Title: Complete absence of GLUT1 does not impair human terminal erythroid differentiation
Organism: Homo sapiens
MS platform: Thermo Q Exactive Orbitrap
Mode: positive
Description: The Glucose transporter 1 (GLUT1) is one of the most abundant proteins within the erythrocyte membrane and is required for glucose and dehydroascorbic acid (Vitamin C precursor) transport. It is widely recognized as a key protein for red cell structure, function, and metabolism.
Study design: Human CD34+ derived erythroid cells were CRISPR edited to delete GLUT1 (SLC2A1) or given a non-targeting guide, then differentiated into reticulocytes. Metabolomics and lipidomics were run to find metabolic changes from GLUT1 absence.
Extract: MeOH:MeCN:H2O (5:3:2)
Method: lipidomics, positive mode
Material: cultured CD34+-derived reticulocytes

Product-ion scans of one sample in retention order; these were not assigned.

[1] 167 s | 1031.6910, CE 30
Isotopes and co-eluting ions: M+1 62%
MZ: [79.9071, 92.1008, 188.0779, 225.1219, 291.1580, 345.9477, 794.4415]
i: [493, 999, 562, 646, 563, 572, 572]

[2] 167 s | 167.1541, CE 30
MZ: [79.0859, 81.9655, 92.1049, 94.9221, 107.0860, 125.9756, 149.0234, 167.1541]
i: [25, 25, 77, 23, 28, 25, 728, 999]

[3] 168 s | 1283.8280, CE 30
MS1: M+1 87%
MZ: [92.1040, 616.0235, 717.3058, 775.0189, 1269.2557]
i: [999, 181, 169, 184, 195]

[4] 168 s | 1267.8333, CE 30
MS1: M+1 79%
MZ: [92.1038, 93.9061, 96.0949, 437.9145, 448.2510, 563.2230, 594.6570, 733.1379, 929.7123]
i: [999, 270, 273, 307, 271, 281, 288, 351, 370]

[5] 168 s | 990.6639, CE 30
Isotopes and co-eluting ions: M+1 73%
MZ: [80.9337, 92.0997, 92.1050, 114.1202, 191.9946, 219.1749, 288.1261, 471.1969, 510.4020, 583.3301]
i: [352, 545, 999, 439, 391, 545, 457, 993, 451, 493]

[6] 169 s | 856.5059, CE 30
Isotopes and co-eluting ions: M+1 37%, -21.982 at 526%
MZ: [92.1035, 119.9163, 184.0739, 286.8803, 316.6725, 402.3341, 472.7518, 485.2017, 769.4716]
i: [999, 239, 537, 243, 227, 252, 284, 354, 710]

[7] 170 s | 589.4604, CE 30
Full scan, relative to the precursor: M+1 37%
MZ: [50.9936, 59.0613, 92.1047, 113.9609, 246.8271, 430.0483]
i: [92, 999, 201, 108, 114, 115]

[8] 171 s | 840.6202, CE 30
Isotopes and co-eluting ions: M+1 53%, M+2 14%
MZ: [86.0970, 184.0732]
i: [53, 999]

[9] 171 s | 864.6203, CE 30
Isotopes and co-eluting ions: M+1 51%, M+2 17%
MZ: [86.0970, 92.1026, 184.0732]
i: [57, 69, 999]

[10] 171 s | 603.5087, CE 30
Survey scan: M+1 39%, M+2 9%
MZ: [59.0612, 66.9102, 92.1048, 310.3103, 322.8965, 331.1865, 339.3359, 418.3183, 603.5067]
i: [89, 70, 126, 999, 80, 78, 237, 88, 338]

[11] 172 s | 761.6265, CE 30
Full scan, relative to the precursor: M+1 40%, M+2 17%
MZ: [59.0611, 92.1005, 92.1067, 134.9095, 184.0733, 186.0854, 276.7029, 299.1407, 370.7626, 488.1093, 599.6396]
i: [204, 308, 213, 75, 999, 92, 72, 92, 94, 97, 92]

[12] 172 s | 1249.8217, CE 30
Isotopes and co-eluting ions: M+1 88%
MZ: [92.1024, 129.8251, 176.9153, 279.1068]
i: [999, 757, 936, 924]

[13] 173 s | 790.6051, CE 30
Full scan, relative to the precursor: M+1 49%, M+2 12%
MZ: [86.0969, 184.0732]
i: [46, 999]

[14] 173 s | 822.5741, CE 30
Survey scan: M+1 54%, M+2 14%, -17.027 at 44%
MZ: [59.0587, 59.0612, 70.0416, 81.0707, 83.8896, 86.0969, 92.1033, 139.1335, 152.1474, 184.0734, 577.0648, 623.4998]
i: [138, 999, 118, 128, 145, 150, 222, 167, 119, 578, 124, 480]

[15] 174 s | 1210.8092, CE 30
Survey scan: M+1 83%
MZ: [163.1107, 203.1069, 219.1744, 259.1691]
i: [36, 158, 47, 999]

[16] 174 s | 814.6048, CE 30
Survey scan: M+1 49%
MZ: [79.9608, 88.9667, 92.1030, 93.0704, 112.0132, 184.0731, 432.2569, 629.5444, 673.5039]
i: [88, 104, 386, 109, 90, 999, 102, 140, 160]

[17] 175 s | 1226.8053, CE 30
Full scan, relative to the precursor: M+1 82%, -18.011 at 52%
MZ: [92.1024, 209.1175, 219.1738, 237.1117, 293.1718, 354.4120, 371.8083, 404.0636, 501.4265, 596.6483, 660.1486]
i: [999, 323, 350, 755, 294, 220, 253, 257, 258, 288, 238]

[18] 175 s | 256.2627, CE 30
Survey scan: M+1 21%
MZ: [88.0761, 92.1013, 116.1364, 256.2624]
i: [104, 299, 94, 999]

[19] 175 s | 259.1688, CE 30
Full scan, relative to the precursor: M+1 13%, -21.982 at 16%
MZ: [66.9238, 126.9518, 168.8148, 175.9849, 230.0335, 259.1700]
i: [357, 392, 483, 736, 504, 999]

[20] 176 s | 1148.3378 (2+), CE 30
MZ: [184.0728, 210.5348, 231.6191, 502.3291, 538.5709, 557.0780, 597.4860, 684.0562, 721.4841, 780.5422, 912.8236]
i: [999, 154, 145, 365, 201, 190, 490, 206, 298, 246, 230]

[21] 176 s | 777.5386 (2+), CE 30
MZ: [114.4842, 243.7529, 248.9792, 265.8213, 378.8135, 478.3306, 502.3301]
i: [265, 420, 497, 397, 496, 999, 907]

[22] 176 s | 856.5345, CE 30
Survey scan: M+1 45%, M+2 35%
MZ: [85.9597, 92.1030, 120.9978, 141.0933, 272.7567, 502.3280, 654.4713]
i: [239, 999, 231, 205, 212, 272, 271]

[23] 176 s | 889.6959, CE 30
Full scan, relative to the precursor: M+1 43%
MZ: [86.0426, 92.1017, 92.1068, 184.0729, 334.4068, 337.2545, 356.6938]
i: [99, 330, 119, 999, 111, 102, 103]

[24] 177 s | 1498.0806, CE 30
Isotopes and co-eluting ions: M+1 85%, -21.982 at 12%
MZ: [138.0458, 184.0731, 189.0356, 299.0970, 317.0379, 329.3148, 347.1535, 652.9081, 940.1790, 1098.2786]
i: [80, 999, 96, 87, 102, 91, 94, 99, 88, 110]

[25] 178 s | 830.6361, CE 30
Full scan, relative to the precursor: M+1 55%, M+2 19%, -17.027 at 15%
MZ: [86.0971, 92.1005, 92.1055, 146.9812, 184.0732, 647.4953]
i: [60, 34, 44, 36, 999, 53]

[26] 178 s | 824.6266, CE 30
MZ: [59.0613, 86.0969, 92.1040, 166.1187, 184.0733, 625.5180]
i: [135, 46, 212, 33, 999, 44]

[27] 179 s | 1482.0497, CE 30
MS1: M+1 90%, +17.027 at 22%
MZ: [120.9685, 166.1451, 378.4196, 611.0880, 716.5231, 746.7554, 1014.4424, 1041.6031, 1270.2672]
i: [828, 812, 939, 872, 898, 891, 928, 916, 999]

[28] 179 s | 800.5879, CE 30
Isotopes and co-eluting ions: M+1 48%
MZ: [59.0612, 86.0966, 92.1030, 130.9837, 184.0732, 469.9932, 601.5147]
i: [144, 35, 52, 30, 999, 31, 77]

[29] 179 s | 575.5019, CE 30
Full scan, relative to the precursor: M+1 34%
MZ: [59.0612, 81.0705, 276.9913, 372.1783, 411.9245, 474.8309, 562.1589]
i: [999, 799, 676, 715, 656, 599, 667]

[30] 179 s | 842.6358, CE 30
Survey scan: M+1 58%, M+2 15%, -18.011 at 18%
MZ: [86.0970, 92.1036, 184.0732]
i: [61, 37, 999]
